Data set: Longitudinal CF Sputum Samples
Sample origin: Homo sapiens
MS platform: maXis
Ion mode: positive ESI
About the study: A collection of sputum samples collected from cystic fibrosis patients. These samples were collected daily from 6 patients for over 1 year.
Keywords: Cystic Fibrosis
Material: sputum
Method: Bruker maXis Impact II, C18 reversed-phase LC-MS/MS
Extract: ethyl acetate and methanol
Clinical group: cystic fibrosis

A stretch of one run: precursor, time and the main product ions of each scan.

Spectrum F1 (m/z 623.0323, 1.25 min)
```text
- 393.969[26]
- 475.998[49]
- 477.986[27]
- 540.006[97]
- 558.011[67]
- 623.039[100]
```

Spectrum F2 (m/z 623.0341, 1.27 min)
```text
- 413.985[18]
- 477.993[18]
- 540.010[76]
- 623.032[100]
```

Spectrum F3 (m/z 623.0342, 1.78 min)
```text
- 393.965[37]
- 413.980[35]
- 415.972[33]
- 477.990[61]
- 540.005[93]
- 558.021[61]
- 623.031[100]
```

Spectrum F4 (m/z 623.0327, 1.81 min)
```text
- 455.983[24]
- 475.990[33]
- 478.007[40]
- 540.004[100]
- 623.030[82]
```

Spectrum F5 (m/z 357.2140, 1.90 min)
```text
- 84.039[15]
- 84.076[11]
- 129.098[100]
- 139.084[4]
- 147.112[7]
- 201.120[5]
- 222.122[5]
- 240.135[15]
- 246.183[6]
- 256.171[5]
- 258.147[9]
```

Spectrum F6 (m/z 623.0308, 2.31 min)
```text
- 477.992[24]
- 540.005[100]
- 558.014[24]
- 623.033[55]
```

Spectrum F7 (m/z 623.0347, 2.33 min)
```text
- 351.961[29]
- 416.007[26]
- 477.987[26]
- 540.001[83]
- 558.014[25]
- 623.034[100]
```

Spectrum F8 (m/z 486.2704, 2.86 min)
```text
- 70.059[32]
- 84.041[7]
- 84.078[7]
- 98.056[16]
- 110.069[10]
- 126.052[18]
- 127.084[100]
- 128.089[6]
- 129.097[7]
- 147.075[18]
- 155.080[57]
- 167.115[6]
- 186.122[26]
- 195.111[18]
- 196.113[6]
- 227.103[10]
- 244.130[31]
- 245.129[7]
- 252.133[20]
- 283.179[46]
- 284.179[15]
- 349.186[7]
- 360.705[6]
- 372.219[8]
- 380.228[43]
- 381.236[7]
- 451.207[6]
- 478.287[6]
```

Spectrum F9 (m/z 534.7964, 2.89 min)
```text
- 70.060[43]
- 84.076[6]
- 98.056[30]
- 110.068[8]
- 126.051[36]
- 127.083[77]
- 128.086[11]
- 129.100[11]
- 147.074[11]
- 155.080[100]
- 167.114[15]
- 168.120[6]
- 186.121[11]
- 195.111[32]
- 244.130[48]
- 245.131[8]
- 252.132[29]
- 269.159[6]
- 283.176[31]
- 284.175[6]
- 312.180[7]
- 349.194[6]
- 360.707[7]
- 380.228[47]
- 381.235[13]
- 409.739[8]
- 477.285[19]
- 526.291[19]
```

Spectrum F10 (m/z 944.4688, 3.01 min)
```text
- 86.093[4]
- 101.063[4]
- 159.073[4]
- 243.132[6]
- 248.126[17]
- 249.122[4]
- 270.150[7]
- 287.138[8]
- 365.179[11]
- 382.211[6]
- 383.191[10]
- 398.205[8]
- 399.183[5]
- 400.218[4]
- 401.206[7]
- 416.216[100]
- 417.216[15]
- 418.234[4]
- 493.233[5]
- 494.232[4]
- 511.256[13]
- 512.267[4]
- 526.269[6]
- 529.263[13]
- 544.279[9]
- 645.316[4]
- 944.472[15]
```

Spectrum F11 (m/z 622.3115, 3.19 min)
```text
- 331.955[26]
- 540.005[100]
- 541.009[24]
- 558.008[36]
```

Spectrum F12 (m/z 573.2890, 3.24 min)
```text
- 86.092[13]
- 88.035[10]
- 116.067[9]
- 133.058[43]
- 167.080[7]
- 181.058[10]
- 187.144[13]
- 210.036[6]
- 212.103[11]
- 216.098[16]
- 227.065[21]
- 229.148[6]
- 244.093[100]
- 245.092[6]
- 250.082[11]
- 281.125[6]
- 282.106[15]
- 293.081[7]
- 299.137[8]
- 301.116[13]
- 309.118[13]
- 310.104[18]
- 327.131[82]
- 328.134[11]
- 345.139[45]
- 346.153[9]
- 412.217[8]
- 440.220[11]
```

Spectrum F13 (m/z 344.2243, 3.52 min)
```text
- 84.075[38]
- 85.079[5]
- 86.092[64]
- 111.091[6]
- 116.068[7]
- 128.103[6]
- 129.099[100]
- 139.081[4]
- 155.112[5]
- 157.132[8]
- 173.127[48]
- 174.127[4]
- 189.123[8]
- 200.139[9]
- 201.121[8]
- 228.134[15]
- 228.170[6]
- 285.230[9]
- 299.206[10]
- 341.220[4]
```

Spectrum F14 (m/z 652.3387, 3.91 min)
```text
- 70.059[11]
- 84.076[34]
- 86.092[21]
- 102.051[8]
- 120.078[11]
- 129.099[100]
- 130.085[8]
- 173.127[48]
- 174.131[8]
- 185.092[7]
- 187.068[14]
- 200.141[19]
- 201.121[23]
- 209.085[8]
- 213.086[28]
- 226.124[17]
- 240.135[23]
- 244.125[7]
- 256.165[7]
- 258.109[19]
- 261.155[16]
- 262.158[8]
- 342.128[22]
- 359.153[9]
- 386.207[8]
- 452.244[8]
- 470.225[12]
- 471.297[10]
```

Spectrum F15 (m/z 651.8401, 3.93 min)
```text
- 70.060[11]
- 84.076[44]
- 86.091[22]
- 102.048[6]
- 120.077[8]
- 129.099[100]
- 130.101[9]
- 147.110[8]
- 155.115[5]
- 173.126[42]
- 185.092[11]
- 187.069[19]
- 200.136[15]
- 201.122[21]
- 209.091[6]
- 213.085[21]
- 228.130[5]
- 229.116[5]
- 240.135[16]
- 258.108[17]
- 261.155[9]
- 329.150[5]
- 342.132[7]
- 355.170[5]
- 386.203[11]
- 414.198[5]
- 457.241[11]
- 470.228[9]
```

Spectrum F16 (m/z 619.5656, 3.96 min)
```text
- 70.060[12]
- 84.076[32]
- 86.093[22]
- 87.050[18]
- 120.075[8]
- 129.099[100]
- 130.103[8]
- 133.059[34]
- 155.114[8]
- 173.127[58]
- 185.093[9]
- 200.139[11]
- 201.121[19]
- 213.085[28]
- 227.066[13]
- 240.134[20]
- 244.092[8]
- 258.110[17]
- 258.144[11]
- 287.149[10]
- 314.136[10]
- 342.131[19]
- 359.158[7]
- 386.203[14]
- 470.228[10]
- 471.296[8]
- 540.010[8]
- 586.319[9]
```

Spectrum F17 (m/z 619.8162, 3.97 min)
```text
- 70.060[14]
- 84.040[15]
- 84.076[41]
- 86.092[38]
- 87.052[10]
- 102.049[9]
- 120.077[28]
- 129.099[100]
- 133.058[30]
- 155.116[10]
- 173.125[64]
- 185.089[17]
- 187.070[13]
- 200.138[19]
- 201.124[19]
- 213.084[24]
- 227.066[14]
- 240.135[28]
- 244.094[10]
- 258.108[19]
- 342.131[15]
- 386.206[15]
- 457.242[18]
- 470.231[11]
- 540.008[10]
- 549.282[9]
- 551.281[11]
- 586.320[10]
```

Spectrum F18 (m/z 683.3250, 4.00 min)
```text
- 70.061[4]
- 133.057[8]
- 187.141[5]
- 212.103[4]
- 216.096[7]
- 226.082[5]
- 227.065[11]
- 229.154[89]
- 230.156[7]
- 244.093[81]
- 299.133[8]
- 301.116[10]
- 309.117[5]
- 310.103[10]
- 317.150[5]
- 327.131[100]
- 328.132[11]
- 342.239[5]
- 345.142[54]
- 346.143[5]
- 412.221[9]
- 430.236[3]
- 440.215[23]
- 458.224[5]
```

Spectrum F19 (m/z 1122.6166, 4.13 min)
```text
- 169.095[7]
- 214.116[7]
- 217.118[19]
- 282.181[10]
- 283.140[7]
- 298.177[14]
- 304.154[8]
- 328.162[19]
- 396.224[21]
- 479.233[8]
- 495.294[6]
- 496.251[40]
- 497.250[9]
- 510.267[7]
- 514.288[100]
- 515.289[19]
- 581.346[7]
- 592.316[7]
- 609.339[74]
- 609.396[7]
- 610.336[23]
- 627.369[18]
- 795.467[19]
- 796.446[6]
- 820.468[9]
- 906.505[18]
- 907.495[10]
- 1122.621[17]
```

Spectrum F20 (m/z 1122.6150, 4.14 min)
```text
- 214.119[13]
- 217.118[6]
- 282.180[8]
- 283.142[12]
- 298.178[16]
- 328.161[14]
- 396.223[14]
- 425.219[10]
- 495.288[6]
- 496.253[26]
- 497.251[11]
- 514.288[100]
- 515.292[29]
- 579.354[7]
- 581.339[13]
- 582.346[6]
- 592.317[21]
- 609.337[84]
- 610.340[26]
- 611.342[8]
- 627.372[12]
- 795.458[15]
- 796.464[10]
- 889.476[7]
- 906.498[13]
- 907.491[10]
- 909.504[8]
- 1122.612[25]
```

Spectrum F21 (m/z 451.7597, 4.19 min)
```text
- 70.059[21]
- 72.076[6]
- 86.092[42]
- 87.050[10]
- 112.084[6]
- 113.066[15]
- 120.078[11]
- 128.102[7]
- 157.101[5]
- 173.127[100]
- 174.130[10]
- 185.101[28]
- 194.127[5]
- 201.118[5]
- 209.138[6]
- 212.136[6]
- 236.154[4]
- 237.135[28]
- 254.161[56]
- 255.162[8]
- 259.155[8]
- 302.172[15]
- 332.172[6]
- 356.209[8]
- 373.235[18]
- 384.198[7]
- 401.231[23]
- 449.239[5]
```

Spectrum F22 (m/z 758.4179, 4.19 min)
```text
- 70.060[10]
- 72.075[4]
- 84.076[5]
- 86.092[7]
- 173.092[5]
- 187.106[100]
- 188.111[11]
- 199.108[4]
- 201.082[8]
- 288.156[11]
- 357.145[3]
- 470.227[3]
- 527.321[4]
- 529.291[4]
- 628.368[4]
- 741.444[5]
```

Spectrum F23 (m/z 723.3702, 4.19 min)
```text
- 72.075[18]
- 84.076[8]
- 86.092[58]
- 136.072[15]
- 155.078[9]
- 185.163[100]
- 187.109[23]
- 202.082[12]
- 213.160[44]
- 216.096[7]
- 233.092[7]
- 240.136[9]
- 242.114[13]
- 272.175[11]
- 285.122[13]
- 316.132[8]
- 368.157[21]
- 386.169[19]
- 404.180[10]
- 441.208[8]
- 454.229[11]
- 459.227[8]
- 499.202[8]
- 499.262[8]
- 499.774[8]
- 517.196[8]
- 629.336[21]
- 711.376[8]
```

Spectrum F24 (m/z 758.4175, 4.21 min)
```text
- 70.060[10]
- 84.076[4]
- 86.092[9]
- 102.051[3]
- 120.079[3]
- 173.091[7]
- 187.107[100]
- 187.146[4]
- 188.109[13]
- 199.107[7]
- 201.086[13]
- 230.149[3]
- 244.128[3]
- 288.123[4]
- 288.155[12]
- 339.136[4]
- 357.137[5]
- 399.223[4]
- 470.225[5]
- 527.330[3]
- 589.288[4]
- 632.335[3]
```

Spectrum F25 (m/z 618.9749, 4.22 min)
```text
- 70.061[93]
- 98.021[35]
- 102.049[62]
- 120.063[36]
- 181.060[53]
- 198.119[35]
- 199.068[83]
- 217.080[100]
- 226.118[53]
- 245.072[49]
- 475.993[51]
- 488.587[40]
- 540.002[37]
```

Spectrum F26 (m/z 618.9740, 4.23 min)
```text
- 70.060[41]
- 71.065[20]
- 84.039[27]
- 86.094[41]
- 102.050[51]
- 115.082[38]
- 120.058[19]
- 129.098[24]
- 167.110[18]
- 181.060[68]
- 195.117[21]
- 198.121[44]
- 201.121[23]
- 217.081[91]
- 226.118[100]
- 245.075[47]
- 313.149[45]
- 351.957[18]
- 393.968[25]
- 410.210[20]
- 449.244[20]
- 475.991[27]
- 477.983[20]
- 488.265[24]
- 537.616[39]
- 540.008[59]
- 587.779[20]
- 605.809[36]
```

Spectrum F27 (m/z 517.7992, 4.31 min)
```text
- 72.076[13]
- 84.040[30]
- 84.076[24]
- 86.092[15]
- 90.050[13]
- 102.051[31]
- 120.077[100]
- 121.080[9]
- 129.099[43]
- 130.101[6]
- 141.100[6]
- 155.080[7]
- 157.130[9]
- 173.126[81]
- 174.128[6]
- 177.101[16]
- 185.127[9]
- 201.086[49]
- 201.122[31]
- 202.125[6]
- 228.134[8]
- 228.171[10]
- 242.149[10]
- 300.193[6]
- 361.225[6]
- 370.245[8]
- 489.318[5]
- 499.325[7]
```

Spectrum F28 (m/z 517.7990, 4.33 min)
```text
- 72.075[4]
- 84.040[34]
- 84.077[25]
- 86.092[20]
- 90.050[15]
- 102.051[22]
- 103.052[6]
- 120.077[100]
- 121.082[12]
- 129.099[46]
- 155.079[7]
- 155.115[7]
- 173.126[82]
- 174.130[12]
- 177.104[7]
- 182.125[6]
- 185.130[6]
- 201.085[36]
- 201.122[31]
- 228.169[8]
- 231.147[4]
- 242.149[7]
- 299.206[8]
- 300.193[5]
- 370.245[8]
- 398.240[6]
- 481.313[8]
- 499.327[9]
```

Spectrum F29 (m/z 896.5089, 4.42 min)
```text
- 183.146[20]
- 211.144[31]
- 229.153[36]
- 244.092[20]
- 326.172[63]
- 327.131[32]
- 327.174[11]
- 343.199[24]
- 345.142[18]
- 426.235[21]
- 440.214[19]
- 454.233[83]
- 455.233[16]
- 509.268[10]
- 511.256[20]
- 537.268[100]
- 538.274[27]
- 555.278[73]
- 556.281[21]
- 622.354[14]
- 640.366[42]
- 641.366[16]
- 650.354[55]
- 651.356[26]
- 668.365[86]
- 669.368[43]
- 765.412[11]
- 896.507[39]
```

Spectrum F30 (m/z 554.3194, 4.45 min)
```text
- 70.060[22]
- 86.092[20]
- 140.067[3]
- 183.149[12]
- 187.106[4]
- 229.155[100]
- 230.154[11]
```

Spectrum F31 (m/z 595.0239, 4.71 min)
```text
- 70.061[13]
- 84.076[13]
- 86.092[69]
- 110.069[6]
- 129.099[100]
- 169.098[7]
- 171.113[8]
- 186.122[43]
- 199.186[7]
- 228.134[32]
- 257.160[13]
- 269.126[10]
- 295.119[6]
- 299.208[11]
- 313.226[9]
- 341.219[17]
- 342.140[6]
- 352.160[7]
- 370.175[10]
- 380.226[8]
- 398.276[20]
- 399.281[9]
- 404.250[10]
- 439.191[8]
- 517.331[11]
- 553.237[17]
- 571.241[11]
- 588.277[8]
```

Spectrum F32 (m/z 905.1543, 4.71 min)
```text
- 84.075[12]
- 86.093[30]
- 129.099[19]
- 130.049[15]
- 147.073[29]
- 159.089[12]
- 173.089[14]
- 201.086[12]
- 215.138[16]
- 216.099[18]
- 217.083[14]
- 234.107[100]
- 238.116[18]
- 256.129[26]
- 272.122[12]
- 284.168[13]
- 298.157[18]
- 351.204[14]
- 357.142[12]
- 369.213[15]
- 430.233[26]
- 468.246[18]
- 555.293[18]
- 558.306[12]
- 683.392[19]
- 701.348[38]
- 829.435[14]
- 903.438[21]
```

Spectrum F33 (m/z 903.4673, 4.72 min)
```text
- 84.075[14]
- 86.091[31]
- 129.100[17]
- 130.047[19]
- 147.074[38]
- 159.089[23]
- 169.096[18]
- 169.132[15]
- 201.087[21]
- 217.081[29]
- 234.107[100]
- 235.113[12]
- 238.117[17]
- 256.127[28]
- 298.154[13]
- 315.181[19]
- 351.206[19]
- 369.215[24]
- 430.233[25]
- 468.247[13]
- 517.272[15]
- 527.318[14]
- 555.294[17]
- 558.303[12]
- 665.358[12]
- 683.383[26]
- 701.346[24]
- 829.446[14]
```

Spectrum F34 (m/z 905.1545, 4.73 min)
```text
- 70.060[18]
- 86.092[37]
- 129.099[15]
- 130.048[20]
- 141.100[13]
- 147.074[46]
- 159.090[19]
- 169.094[15]
- 173.091[19]
- 199.071[12]
- 201.086[17]
- 217.083[19]
- 234.108[100]
- 238.118[21]
- 256.129[31]
- 284.163[13]
- 298.158[12]
- 315.181[21]
- 351.202[15]
- 369.212[21]
- 430.231[33]
- 468.244[13]
- 527.307[16]
- 555.292[19]
- 683.385[18]
- 701.349[29]
- 829.440[18]
- 903.440[23]
```

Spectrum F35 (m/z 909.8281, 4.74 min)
```text
- 70.060[15]
- 86.093[19]
- 129.100[26]
- 130.046[17]
- 141.101[14]
- 147.074[33]
- 159.091[16]
- 169.094[11]
- 169.131[18]
- 173.090[13]
- 201.085[19]
- 217.083[21]
- 234.108[100]
- 235.108[14]
- 238.118[21]
- 256.129[21]
- 284.155[10]
- 315.183[20]
- 351.202[18]
- 369.214[11]
- 430.230[38]
- 431.229[15]
- 527.307[20]
- 555.291[16]
- 701.347[14]
- 715.362[15]
- 903.445[16]
- 904.449[17]
```

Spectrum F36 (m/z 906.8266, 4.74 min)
```text
- 86.092[18]
- 129.099[10]
- 130.047[15]
- 147.074[40]
- 159.089[13]
- 169.095[10]
- 173.091[9]
- 201.086[16]
- 217.082[23]
- 234.108[100]
- 238.119[17]
- 256.129[14]
- 284.163[11]
- 315.186[11]
- 351.199[10]
- 369.213[15]
- 430.229[27]
- 517.266[11]
- 527.302[10]
- 555.292[12]
- 665.369[14]
- 683.391[13]
- 701.346[16]
- 715.364[12]
- 741.462[9]
- 829.441[10]
- 903.440[17]
- 904.454[11]
```

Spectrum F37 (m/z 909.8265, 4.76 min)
```text
- 70.061[14]
- 86.091[26]
- 129.099[17]
- 130.046[34]
- 147.074[34]
- 159.089[15]
- 169.097[14]
- 169.130[12]
- 197.127[12]
- 201.086[23]
- 217.081[27]
- 234.108[100]
- 235.111[11]
- 238.118[16]
- 256.128[35]
- 298.155[12]
- 315.183[16]
- 341.221[20]
- 351.204[11]
- 357.143[12]
- 369.216[21]
- 430.229[33]
- 482.262[12]
- 527.303[18]
- 555.291[11]
- 715.362[28]
- 832.406[14]
- 903.442[14]
```

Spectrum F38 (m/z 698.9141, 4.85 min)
```text
- 70.059[6]
- 86.092[10]
- 115.048[4]
- 169.132[6]
- 215.139[100]
- 216.140[11]
- 259.106[14]
- 288.135[9]
- 316.130[17]
- 345.159[5]
- 373.151[20]
- 374.153[5]
- 458.236[4]
```

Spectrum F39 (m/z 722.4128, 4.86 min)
```text
- 72.076[9]
- 86.094[8]
- 129.100[14]
- 172.068[9]
- 186.121[19]
- 215.139[11]
- 228.135[15]
- 316.127[9]
- 404.249[8]
- 413.135[8]
- 480.231[15]
- 526.230[8]
- 623.281[100]
- 624.280[31]
```

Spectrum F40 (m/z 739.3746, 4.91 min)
```text
- 70.060[12]
- 72.075[5]
- 101.069[6]
- 102.053[6]
- 115.084[9]
- 118.083[5]
- 126.053[7]
- 129.098[4]
- 136.073[100]
- 137.077[7]
- 181.060[8]
- 198.123[9]
- 199.071[10]
- 201.124[8]
- 209.093[4]
- 217.082[36]
- 226.118[19]
- 235.142[10]
- 245.076[17]
- 281.150[24]
- 282.152[7]
- 313.150[9]
- 323.171[10]
- 342.129[5]
- 410.201[8]
- 653.830[7]
- 654.337[6]
- 697.369[5]
```

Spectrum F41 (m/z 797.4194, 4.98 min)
```text
- 70.061[6]
- 86.092[20]
- 116.066[11]
- 120.083[5]
- 143.117[4]
- 169.132[100]
- 170.137[8]
- 197.128[54]
- 198.132[7]
- 211.136[5]
- 215.140[5]
- 259.106[11]
- 288.134[5]
- 310.209[4]
- 312.191[37]
- 313.201[7]
- 316.129[36]
- 317.127[8]
- 345.157[12]
- 346.152[6]
- 373.151[60]
- 374.155[16]
- 458.240[35]
- 459.239[12]
- 460.257[5]
- 486.232[45]
- 487.237[14]
- 583.288[10]
```

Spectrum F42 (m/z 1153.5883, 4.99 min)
```text
- 169.133[17]
- 197.131[4]
- 211.144[4]
- 262.101[10]
- 326.177[10]
- 373.152[10]
- 458.245[11]
- 459.241[5]
- 472.242[100]
- 473.245[20]
- 474.248[5]
- 486.238[22]
- 487.235[4]
- 583.290[3]
- 654.354[5]
- 668.359[25]
- 669.357[7]
- 682.355[11]
- 683.351[4]
```

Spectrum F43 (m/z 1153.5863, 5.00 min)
```text
- 169.130[8]
- 262.102[10]
- 373.139[8]
- 407.263[5]
- 458.230[5]
- 459.252[4]
- 472.242[100]
- 473.248[18]
- 474.245[10]
- 486.236[25]
- 487.233[8]
- 522.291[6]
- 583.285[5]
- 668.357[21]
- 669.363[4]
- 682.362[9]
- 684.366[4]
```

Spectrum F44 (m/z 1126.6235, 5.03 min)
```text
- 237.132[5]
- 1126.626[100]
```

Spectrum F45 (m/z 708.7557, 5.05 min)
```text
- 84.076[12]
- 86.092[100]
- 129.099[84]
- 130.101[11]
- 143.116[14]
- 171.112[9]
- 186.122[42]
- 199.181[10]
- 200.136[13]
- 201.123[21]
- 228.134[26]
- 229.119[30]
- 242.186[13]
- 269.128[13]
- 299.208[16]
- 313.221[12]
- 341.218[18]
- 342.203[26]
- 343.208[8]
- 370.172[12]
- 370.246[7]
- 398.236[7]
- 398.280[7]
- 404.251[11]
- 517.331[9]
- 571.252[8]
- 625.404[8]
- 626.416[7]
```

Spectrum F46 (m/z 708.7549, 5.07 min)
```text
- 84.076[16]
- 86.092[100]
- 120.062[14]
- 129.099[87]
- 143.117[11]
- 186.123[40]
- 199.178[10]
- 200.141[10]
- 201.124[25]
- 219.133[12]
- 228.132[29]
- 229.118[38]
- 242.188[21]
- 257.195[8]
- 285.191[10]
- 299.211[9]
- 313.227[10]
- 341.220[16]
- 342.203[23]
- 347.227[10]
- 398.240[10]
- 398.280[10]
- 404.250[11]
- 553.239[11]
- 625.403[10]
- 639.417[8]
- 656.333[10]
- 699.352[8]
```

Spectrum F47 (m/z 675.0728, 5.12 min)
```text
- 84.077[16]
- 86.092[100]
- 129.099[58]
- 130.102[13]
- 143.113[13]
- 186.121[35]
- 201.121[26]
- 202.122[6]
- 212.098[7]
- 228.132[27]
- 229.120[34]
- 230.123[11]
- 242.189[12]
- 246.181[8]
- 269.127[10]
- 285.154[9]
- 296.198[12]
- 300.212[6]
- 303.199[17]
- 313.222[10]
- 341.213[10]
- 342.204[26]
- 352.163[8]
- 370.169[6]
- 370.243[8]
- 416.293[13]
- 643.411[20]
- 656.345[7]
```

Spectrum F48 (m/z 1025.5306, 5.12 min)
```text
- 70.060[8]
- 86.091[12]
- 169.131[61]
- 183.150[8]
- 197.128[10]
- 211.145[19]
- 247.123[7]
- 316.133[11]
- 344.182[100]
- 345.186[22]
- 346.191[5]
- 373.151[51]
- 374.159[4]
- 407.264[9]
- 458.242[56]
- 459.240[19]
- 486.235[61]
- 487.238[21]
- 488.231[5]
- 540.305[30]
- 541.300[8]
- 583.291[9]
- 584.293[4]
- 654.365[9]
- 655.370[5]
- 682.360[11]
- 683.366[9]
```

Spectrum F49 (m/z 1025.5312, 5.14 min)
```text
- 86.092[10]
- 169.131[76]
- 170.133[10]
- 183.146[23]
- 197.126[8]
- 211.144[19]
- 247.131[10]
- 259.106[5]
- 316.128[22]
- 326.170[5]
- 344.182[100]
- 345.163[14]
- 345.186[24]
- 346.158[5]
- 373.149[47]
- 407.269[9]
- 424.256[7]
- 443.257[5]
- 458.242[50]
- 459.239[14]
- 486.234[67]
- 487.240[17]
- 540.307[28]
- 541.309[9]
- 583.274[8]
- 654.362[7]
- 682.359[21]
- 683.375[6]
```

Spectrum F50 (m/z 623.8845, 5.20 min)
```text
- 86.093[6]
- 110.067[7]
- 157.092[5]
- 187.144[11]
- 477.991[6]
- 539.995[8]
- 622.029[100]
```

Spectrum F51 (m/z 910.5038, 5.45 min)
```text
- 86.092[17]
- 87.094[3]
- 132.073[3]
- 169.132[67]
- 170.134[7]
- 197.127[10]
- 200.135[3]
- 229.154[100]
- 230.155[13]
- 259.108[4]
- 288.137[6]
- 316.132[25]
- 317.133[5]
- 345.158[7]
- 373.152[59]
- 374.155[15]
- 424.262[4]
- 425.279[21]
- 458.243[56]
- 459.243[16]
- 486.237[60]
- 487.238[20]
- 488.245[3]
- 583.293[10]
- 584.282[4]
- 654.368[5]
- 682.361[8]
- 683.355[4]
```
